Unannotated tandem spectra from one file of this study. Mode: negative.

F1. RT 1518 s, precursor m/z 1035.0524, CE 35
High, 40-100%	698.9089
Mid, 10-40%	532.9238
Low, 0-10%	354.9592,366.9384,699.9115,740.8964

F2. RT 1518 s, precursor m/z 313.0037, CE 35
High, 40-100%	268.9563

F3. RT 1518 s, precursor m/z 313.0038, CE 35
High, 40-100%	268.9332
Mid, 10-40%	268.9380

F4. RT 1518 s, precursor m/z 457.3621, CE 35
High, 40-100%	219.1099,255.2588
Mid, 10-40%	201.0976,256.2624
Low, 0-10%	145.0660,227.2250,229.1314,247.1440,388.8965,400.1226,439.2160

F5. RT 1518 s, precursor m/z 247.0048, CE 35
High, 40-100%	181.0063
Mid, 10-40%	131.0048

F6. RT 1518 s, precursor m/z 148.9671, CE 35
High, 40-100%	80.9731,93.0436
Mid, 10-40%	107.0477,121.0410,131.0474
Low, 0-10%	59.0194,79.9648,101.0339,104.9389,106.0511,108.0560,134.0378

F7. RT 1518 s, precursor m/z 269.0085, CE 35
High, 40-100%	119.0036

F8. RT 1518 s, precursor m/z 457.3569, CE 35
High, 40-100%	219.1046,255.2536
Mid, 10-40%	201.0923,256.2572,389.0748,400.1174,439.2111
Low, 0-10%	145.0606,227.2196,229.1262,247.1387,388.8913

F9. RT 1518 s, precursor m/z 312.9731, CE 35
High, 40-100%	268.9696

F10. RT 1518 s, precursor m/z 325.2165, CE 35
High, 40-100%	182.9828,183.0428
Low, 0-10%	184.0647,261.2206

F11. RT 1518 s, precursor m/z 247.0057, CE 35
High, 40-100%	180.9394

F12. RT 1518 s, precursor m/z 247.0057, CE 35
High, 40-100%	180.9973
